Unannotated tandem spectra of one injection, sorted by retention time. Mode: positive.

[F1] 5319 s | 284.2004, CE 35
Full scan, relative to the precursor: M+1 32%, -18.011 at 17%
129.9760/21.8
156.1331/35.5
157.0537/100.0
158.0258/9.3
168.0972/4.6
185.1061/4.6
186.0529/10.8
198.0981/4.3
199.1156/7.0
200.1116/13.2
242.2251/4.6
254.1966/7.7
256.2813/43.2
266.3240/8.9

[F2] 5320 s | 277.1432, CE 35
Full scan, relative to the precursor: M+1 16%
82.9786/95.4
147.0125/14.8
165.1452/15.5
195.0733/28.4
207.1046/25.9
217.1582/13.0
219.1656/21.5
221.0946/17.0
231.1121/25.5
235.2261/43.3
241.1841/13.7
249.2988/21.4
259.1643/100.0
260.1474/19.3

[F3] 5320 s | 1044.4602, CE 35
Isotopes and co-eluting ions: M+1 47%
405.4060/9.4
477.3024/13.9
546.1128/8.3
603.4342/28.7
621.5520/17.4
750.4980/22.7
878.9508/11.2
879.6560/19.0
896.6957/25.6
897.6141/94.7
914.7207/23.1
915.6299/28.8
1025.4816/28.4
1026.5756/100.0

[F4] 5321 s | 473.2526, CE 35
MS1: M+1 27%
193.2300/91.5
217.0002/70.2
245.1412/90.9
273.2783/70.8
296.2974/69.3
311.3749/73.1
315.2865/79.2
339.3723/73.2
340.3473/72.2
363.3337/70.2
367.3324/70.1
368.3268/77.1
381.3727/72.8
439.4127/100.0

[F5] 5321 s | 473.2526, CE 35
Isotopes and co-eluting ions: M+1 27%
193.0501/100.0
217.1637/64.2
227.1700/63.2
245.1618/72.0
273.2388/71.8
297.2206/52.5
314.2728/60.9
315.2780/63.8
339.2844/61.2
340.2719/66.8
368.3296/60.4
381.3441/63.7
439.2567/69.4
455.3692/48.0

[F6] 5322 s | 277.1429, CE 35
82.9651/100.0
179.1334/11.3
193.0815/11.7
195.1245/22.8
218.9868/18.9
220.9308/22.4
231.1505/21.0
233.9673/22.9
235.1399/57.6
236.0612/10.2
241.3011/19.8
245.1477/12.1
249.2425/27.8
259.3093/80.2

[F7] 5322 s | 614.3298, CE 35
351.3264/14.7
357.1046/23.4
483.1363/20.3
495.2412/14.7
539.4650/25.1
545.1589/21.5
553.3987/17.0
565.4461/22.3
568.6739/21.6
569.6630/39.6
586.2517/16.8
595.3158/46.7
596.4849/100.0
597.5788/20.9

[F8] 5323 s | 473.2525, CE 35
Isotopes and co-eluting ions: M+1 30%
193.1710/82.8
199.1532/52.4
227.2129/71.3
245.0941/100.0
273.1922/80.1
296.2668/55.5
297.2245/55.3
339.2075/61.8
340.3469/60.4
353.3519/57.5
367.2166/54.1
381.3069/84.4
439.3505/65.0
455.3328/58.9

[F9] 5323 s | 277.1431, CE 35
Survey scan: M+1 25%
82.9832/100.0
153.0859/13.2
165.1531/11.6
179.1573/18.3
195.0011/16.0
203.1530/16.7
219.1182/13.3
231.2031/22.0
235.2207/38.7
236.1494/11.2
241.2627/14.1
249.2786/24.6
259.1765/69.6
260.2812/11.9

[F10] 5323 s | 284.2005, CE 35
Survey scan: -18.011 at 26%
129.9969/24.0
156.0330/32.7
157.0499/100.0
158.0663/11.6
168.0664/4.6
172.1098/5.3
184.0971/5.7
186.1123/8.6
199.0840/6.9
200.1174/12.8
242.2054/4.3
254.2758/6.2
256.3188/46.0
266.2762/8.2

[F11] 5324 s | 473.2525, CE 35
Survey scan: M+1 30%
193.1946/100.0
213.1404/64.2
227.1028/72.9
245.0937/95.0
273.1197/67.7
296.2409/92.4
297.2545/72.1
315.2421/83.7
340.2749/85.5
368.2993/86.7
381.4319/78.7
439.4010/65.4
455.2953/63.7
456.4142/87.5

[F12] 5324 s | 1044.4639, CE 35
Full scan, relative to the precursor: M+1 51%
477.3413/18.2
552.0651/14.0
603.4336/39.1
619.4806/13.8
621.3958/26.8
750.4652/18.8
879.6302/43.9
897.0557/57.5
897.6777/91.4
914.5408/16.8
915.4266/33.2
1025.4485/32.2
1026.1299/13.7
1026.7423/100.0

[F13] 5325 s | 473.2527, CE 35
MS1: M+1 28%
193.0301/100.0
227.1823/60.7
245.1235/96.5
273.2453/77.0
311.3519/52.8
314.2491/56.1
315.2557/85.0
339.3332/77.5
367.2644/58.0
368.3070/58.9
381.3581/90.0
439.3775/69.7
454.5116/60.7
455.3932/79.0

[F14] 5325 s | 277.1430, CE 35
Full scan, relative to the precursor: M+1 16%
83.0028/100.0
149.1250/10.7
193.2003/10.0
195.1018/20.9
203.2441/11.0
207.1121/9.3
217.2603/9.3
218.9711/10.6
221.2203/19.8
231.2380/15.8
235.1220/20.6
241.2703/11.2
249.2650/23.8
259.1796/81.4

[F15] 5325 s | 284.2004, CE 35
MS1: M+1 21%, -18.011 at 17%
130.0585/24.1
156.0100/36.3
157.0098/100.0
158.0452/10.7
168.1506/5.7
172.1402/4.6
184.1581/5.0
185.0958/4.1
186.0898/11.3
199.0492/7.2
200.0546/11.0
254.2634/5.3
256.3073/47.0
266.2154/9.2

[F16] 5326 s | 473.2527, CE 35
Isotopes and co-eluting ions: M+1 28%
193.1942/100.0
227.1280/53.9
245.1212/79.7
273.1497/55.3
296.2261/59.3
297.2145/62.7
315.2566/62.1
340.2570/65.5
353.2910/50.6
367.1449/54.6
368.3235/55.7
381.3108/76.0
439.4088/50.7
455.3219/59.8

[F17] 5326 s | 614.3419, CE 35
351.3512/29.9
379.2928/23.8
539.5656/29.0
545.4930/34.1
555.5620/38.3
568.0041/44.7
572.1329/20.6
578.6620/26.2
583.4197/27.1
585.5798/30.6
595.4075/85.7
596.4083/100.0
597.5630/25.9
605.4883/27.9

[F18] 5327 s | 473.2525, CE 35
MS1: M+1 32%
193.1329/100.0
217.1971/59.5
227.1203/50.9
245.1752/80.0
273.1906/73.3
296.3062/76.9
297.3040/59.7
311.1947/59.2
340.3093/69.5
363.2579/51.8
381.3718/73.8
439.4321/90.0
454.3549/62.5
455.3989/90.8

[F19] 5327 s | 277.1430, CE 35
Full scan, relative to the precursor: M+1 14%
82.9986/100.0
152.9658/13.9
179.0848/15.0
193.1688/10.8
194.9570/17.9
205.0395/16.9
217.1944/12.3
219.0990/24.6
231.1296/12.6
235.1690/52.0
236.0980/13.8
241.1264/15.4
249.3109/39.1
259.2594/84.4

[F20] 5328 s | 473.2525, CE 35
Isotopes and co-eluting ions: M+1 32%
193.1592/100.0
227.1193/49.1
245.2091/66.0
273.1124/58.3
296.2377/52.7
297.2727/65.0
315.3638/54.6
339.2384/49.8
340.2478/53.8
367.3463/51.9
368.2969/55.6
381.3955/70.7
439.3459/57.3
455.4048/73.1

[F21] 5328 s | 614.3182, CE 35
367.1299/15.3
421.5117/15.7
425.3561/18.7
467.3542/18.5
492.1626/16.8
522.7210/15.0
532.6479/14.8
564.4453/21.0
568.4840/16.1
581.5258/17.4
595.5292/100.0
596.4575/66.4
597.4667/25.9
598.4736/23.0

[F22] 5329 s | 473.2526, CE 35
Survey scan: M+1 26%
193.1161/69.1
217.1453/51.5
245.1363/86.5
269.2500/46.0
273.1335/67.6
296.2424/46.9
315.3834/52.8
339.3441/47.7
340.2607/46.2
367.3327/55.8
381.4206/78.2
439.2960/73.8
454.4616/79.1
455.4532/100.0

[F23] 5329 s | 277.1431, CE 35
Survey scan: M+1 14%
82.9556/100.0
159.0723/11.4
179.1304/12.8
195.1453/18.6
217.1488/27.1
219.1014/21.4
231.1928/25.0
233.2133/19.5
235.1941/52.6
236.1359/11.2
249.1378/29.1
258.2631/13.5
259.2488/73.1
262.2141/17.2

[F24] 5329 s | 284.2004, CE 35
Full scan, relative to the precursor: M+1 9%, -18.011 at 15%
130.0121/24.3
155.9829/33.4
157.0013/100.0
158.0059/8.9
168.0762/5.5
170.0987/3.9
172.1286/4.6
186.1167/9.5
197.9782/4.3
199.0366/6.0
200.1976/9.9
254.1993/6.5
256.1424/45.7
266.2498/9.2

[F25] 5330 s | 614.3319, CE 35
293.3192/16.0
357.2610/16.3
483.5622/14.7
515.1118/26.3
529.4099/18.3
533.4100/15.5
567.4430/20.2
568.3282/25.5
569.5668/22.3
578.3283/18.4
580.5572/17.9
595.3920/60.4
596.4825/100.0
597.9522/43.3

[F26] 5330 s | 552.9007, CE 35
181.0532/1.6
310.0535/2.5
379.2822/2.1
405.2743/100.0
406.3723/13.9
417.3974/2.9
418.3030/6.9
423.2151/10.3
477.2256/8.8
478.3755/3.3
479.6783/1.8
534.3560/6.4
535.4804/9.4
543.2181/1.7

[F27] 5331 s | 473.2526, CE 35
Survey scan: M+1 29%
193.1620/65.6
227.1788/46.2
245.1559/89.7
273.1743/56.6
296.1771/49.6
297.3619/47.9
339.3589/54.1
340.2643/48.7
353.3473/51.4
367.3014/54.1
381.3563/84.7
439.2213/51.2
454.3948/59.2
455.4015/100.0

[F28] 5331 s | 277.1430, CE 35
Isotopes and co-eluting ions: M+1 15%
82.9506/100.0
152.9042/10.4
165.1329/10.9
179.1180/14.8
195.1573/19.6
203.1061/13.7
217.1110/17.8
231.1658/10.6
235.1279/27.1
236.1020/13.3
249.1364/13.4
258.2050/11.8
259.2315/90.9
262.2256/13.1

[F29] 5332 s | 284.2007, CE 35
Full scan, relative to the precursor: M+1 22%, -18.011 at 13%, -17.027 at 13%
130.0053/25.2
156.1193/31.0
157.0487/100.0
158.0847/9.3
168.1210/5.4
170.0631/5.3
172.1052/4.3
184.0786/4.2
186.1532/9.3
199.0930/6.2
200.1588/12.4
242.2203/4.8
256.1947/46.2
266.2151/8.0

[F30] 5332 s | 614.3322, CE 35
355.3278/15.3
381.2846/19.8
483.7625/24.7
545.5397/27.6
552.9312/19.5
567.5346/29.3
576.5469/15.9
581.9976/17.0
583.3561/31.1
594.6617/16.1
595.5424/100.0
596.2264/33.6
597.2722/62.8
598.4540/38.7

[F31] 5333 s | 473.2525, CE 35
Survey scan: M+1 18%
193.0933/48.8
227.1269/58.3
245.1935/55.2
273.1870/44.1
296.2647/35.9
311.2543/38.9
315.3760/32.2
325.2190/38.5
363.3013/33.6
375.4463/37.3
381.3852/65.0
439.4648/41.7
454.4507/65.2
455.3488/100.0

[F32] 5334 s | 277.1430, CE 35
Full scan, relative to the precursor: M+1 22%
82.9582/100.0
153.0582/23.6
179.1947/20.8
195.1144/42.9
207.1831/19.9
217.0439/29.0
221.2698/13.6
231.0841/16.9
235.2068/45.2
236.0357/15.5
245.2004/14.9
247.1279/19.3
249.1005/37.5
259.2952/88.2

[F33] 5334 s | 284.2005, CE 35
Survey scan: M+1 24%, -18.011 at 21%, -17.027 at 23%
130.0070/25.1
156.0770/32.3
157.0748/100.0
158.1040/8.0
168.0999/4.1
170.1278/3.9
172.1255/6.1
186.0771/10.6
199.1976/7.3
200.0626/11.6
242.2420/4.2
254.2127/7.2
256.2469/41.8
266.1898/8.5

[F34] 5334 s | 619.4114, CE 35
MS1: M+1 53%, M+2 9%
409.3654/12.3
425.2954/100.0
587.5489/3.3
600.6526/2.8
601.4395/4.1

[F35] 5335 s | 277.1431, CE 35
83.0096/100.0
135.1364/12.7
153.0755/12.0
165.1161/12.8
179.1519/14.5
195.0682/17.8
203.2300/14.9
231.2833/18.5
233.2071/13.9
235.2249/38.5
236.1219/21.7
241.2584/19.1
249.2096/14.0
259.2728/88.4

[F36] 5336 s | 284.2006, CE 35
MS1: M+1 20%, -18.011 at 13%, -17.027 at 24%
129.9416/24.3
156.1183/37.4
157.0281/100.0
158.0190/9.3
168.0824/4.7
170.0192/4.8
185.0544/4.3
186.1663/10.6
199.0733/5.7
200.1027/9.8
242.1908/3.9
254.1852/6.0
256.3146/46.4
266.2054/10.5

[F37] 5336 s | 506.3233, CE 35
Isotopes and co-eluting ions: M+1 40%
273.1484/4.3
291.2958/7.6
334.3545/3.4
347.3500/1.5
365.3610/76.5
402.1957/1.5
444.5023/1.2
445.1546/3.4
446.4044/2.3
447.5142/3.0
464.2684/1.4
475.3323/4.7
488.2710/100.0
489.1808/1.6

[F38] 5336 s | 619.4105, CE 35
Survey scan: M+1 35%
409.3613/10.9
411.4717/1.0
425.2775/100.0
587.6204/3.5
600.5966/3.7
601.5213/4.5

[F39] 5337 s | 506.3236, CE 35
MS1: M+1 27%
227.2485/2.0
245.2448/1.2
291.3153/3.6
365.4460/73.4
419.0414/1.1
445.3323/3.4
447.4941/2.2
448.4499/1.1
462.7237/1.2
469.8687/1.4
475.2070/5.4
487.6632/9.7
488.3369/100.0
496.9622/1.2

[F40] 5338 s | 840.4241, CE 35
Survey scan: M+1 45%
489.4932/2.8
531.5098/17.5
608.2006/3.3
679.4914/49.7
693.4881/21.7
711.3467/100.0
765.0884/6.1
765.6934/14.9
779.4036/6.0
796.6907/3.1
808.5270/4.5
821.4620/4.6
822.5970/15.5
823.4542/3.4

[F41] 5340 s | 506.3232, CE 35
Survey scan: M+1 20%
312.3607/1.1
347.4086/1.0
365.3542/78.8
425.3965/1.0
445.1892/7.2
446.9987/1.6
475.1659/4.8
476.1758/1.0
487.6787/9.5
488.3387/100.0

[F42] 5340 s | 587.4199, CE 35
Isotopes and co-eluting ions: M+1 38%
193.0899/11.5
205.1349/28.5
286.3304/32.6
298.2330/5.2
328.3660/10.6
341.3338/7.9
345.3135/100.0
357.3130/59.3
398.3496/7.2
399.3336/94.9
510.4438/17.3
568.4832/5.2
569.5201/72.9
570.6223/5.8

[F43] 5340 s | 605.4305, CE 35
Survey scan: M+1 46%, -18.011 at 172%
345.3215/11.6
409.3717/28.4
410.2870/15.1
493.3817/15.9
503.4739/10.4
517.4045/10.3
529.2606/11.7
559.1613/21.4
561.4449/15.8
572.5214/12.6
573.6480/13.4
576.2879/11.2
586.5128/43.7
587.5657/100.0

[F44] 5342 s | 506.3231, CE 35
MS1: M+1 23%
195.1049/1.1
273.3336/2.5
347.4286/1.8
365.4033/67.3
445.2453/6.0
446.6980/1.4
447.4591/1.5
471.2712/1.3
475.2437/2.8
488.3430/100.0

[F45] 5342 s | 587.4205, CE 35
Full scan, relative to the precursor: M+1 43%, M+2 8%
193.1749/8.7
205.1189/21.2
286.2816/30.6
298.2153/5.6
328.2601/11.6
340.4106/6.2
345.2858/100.0
357.3124/62.7
399.2892/91.9
429.3788/5.0
510.5283/17.3
552.4965/9.0
569.4492/77.1
570.5170/10.6

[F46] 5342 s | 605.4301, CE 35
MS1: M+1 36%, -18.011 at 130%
309.2311/16.0
409.4037/25.4
411.1276/16.5
433.1613/16.8
449.6530/13.9
506.5049/13.0
508.8997/15.0
521.7969/15.2
545.4508/24.1
559.3389/29.5
561.6403/13.2
586.3885/76.3
587.4944/100.0
588.4454/24.6

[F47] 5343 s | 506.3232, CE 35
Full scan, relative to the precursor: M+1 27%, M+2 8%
154.9843/1.2
273.3336/1.1
291.2236/5.3
365.4196/70.5
445.1510/4.6
460.5382/1.0
462.5140/1.1
474.3611/1.5
475.2856/2.5
488.2964/100.0
489.2289/1.0
497.2000/1.4

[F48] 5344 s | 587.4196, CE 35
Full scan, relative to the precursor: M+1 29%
193.1271/10.4
205.1278/20.4
286.3096/36.8
298.3332/7.5
328.3641/10.6
341.3543/8.5
345.2969/100.0
356.8448/5.0
399.3531/84.2
430.4027/4.7
510.6116/15.2
552.6635/5.2
569.5035/71.5
570.6028/7.0

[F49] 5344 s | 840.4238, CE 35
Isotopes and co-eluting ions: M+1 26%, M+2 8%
489.3584/3.1
499.5239/4.6
531.4570/32.7
567.4926/4.1
608.4673/3.6
678.9265/5.1
679.6138/45.9
693.3984/22.0
694.2609/2.8
710.6979/12.0
711.4344/100.0
765.5988/29.3
808.6808/4.8
822.4827/17.1

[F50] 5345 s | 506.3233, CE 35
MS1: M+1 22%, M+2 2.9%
273.2184/2.3
291.3418/5.3
334.3938/2.5
419.1895/1.5
445.2157/3.8
470.5390/1.0
475.1208/2.7
488.3015/100.0
489.1432/1.1

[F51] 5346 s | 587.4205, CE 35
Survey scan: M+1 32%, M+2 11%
193.2145/11.7
205.1057/25.1
286.2132/35.4
298.3103/6.6
328.3429/11.9
339.3376/6.3
345.2491/100.0
357.3654/65.7
377.4178/5.2
399.3063/84.1
510.4977/18.7
552.5350/5.5
569.4583/78.2
570.4720/7.0

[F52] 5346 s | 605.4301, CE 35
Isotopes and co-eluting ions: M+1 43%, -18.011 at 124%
287.8239/13.4
345.2503/15.6
362.4240/13.0
397.4572/13.4
543.5952/16.7
544.9933/16.2
545.6550/15.7
546.7150/15.5
547.6354/15.9
561.4824/18.2
575.4349/13.5
586.4851/50.1
587.5561/100.0
588.5629/18.9

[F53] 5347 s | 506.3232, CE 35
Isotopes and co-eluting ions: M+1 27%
193.1229/1.2
227.0493/1.0
273.2175/1.5
291.2865/4.8
365.4388/72.9
445.2561/4.5
447.4138/5.3
488.2785/100.0

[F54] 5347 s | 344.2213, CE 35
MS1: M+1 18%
186.0805/25.9
200.0745/18.1
204.1740/26.1
206.0763/61.1
218.0436/13.3
220.1819/19.2
232.1035/31.6
244.1590/100.0
245.1797/25.2
246.1427/61.9
260.1406/35.4
284.1979/34.9
325.2934/22.6
326.3016/19.6

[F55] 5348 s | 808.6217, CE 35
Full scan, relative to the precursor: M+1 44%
419.4016/15.9
437.3290/1.7
463.4458/2.2
496.4959/100.0
679.5784/3.6
790.4590/7.4
791.1937/1.1

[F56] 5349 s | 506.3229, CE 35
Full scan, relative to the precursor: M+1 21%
227.1266/1.1
334.2836/1.5
347.1709/2.1
363.2057/1.1
365.3794/82.3
418.2714/1.0
445.0868/4.5
459.5273/1.3
470.6909/1.5
475.3896/2.9
488.2895/100.0

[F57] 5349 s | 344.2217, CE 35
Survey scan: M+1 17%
186.1459/25.5
200.0750/14.1
204.0710/23.4
206.1630/50.0
220.2071/18.0
232.1313/25.5
244.1175/100.0
245.0949/18.6
246.1227/66.4
260.2980/37.1
284.2726/28.2
302.2580/13.2
325.3246/15.4
326.3128/14.8

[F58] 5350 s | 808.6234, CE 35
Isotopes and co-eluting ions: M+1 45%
403.3725/1.1
419.3852/13.3
437.3749/2.0
463.2581/1.5
478.4368/2.1
496.5340/100.0
679.6435/1.9
790.5353/1.7
791.1464/1.9

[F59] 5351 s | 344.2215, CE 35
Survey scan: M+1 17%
186.0622/26.0
190.0976/10.2
200.1311/15.7
204.1334/25.1
220.1468/16.6
232.0771/24.9
244.1261/100.0
245.1954/21.8
246.1512/58.4
260.1767/36.3
284.2642/26.4
302.2808/15.9
325.3339/16.9
326.3498/12.5

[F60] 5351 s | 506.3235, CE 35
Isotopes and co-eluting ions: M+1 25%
273.2699/1.6
291.3308/3.1
334.4019/3.2
347.3717/1.6
365.4368/72.3
431.3134/1.3
445.1842/4.1
446.8510/1.4
447.7844/1.5
449.4676/1.4
461.5532/1.4
475.1970/1.9
488.2468/100.0
491.4529/2.1

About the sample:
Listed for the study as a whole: Petroselinum crispum, blank sample
Acquired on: LTQ-FT (Thermo Fisher Scientific)
Sample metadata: tissue: root; organism: Petroselinum crispum; cultivar: Paramount; treatment: cultivation shelf grown, 34S labeled
Project: LC-MS analysis of parsley
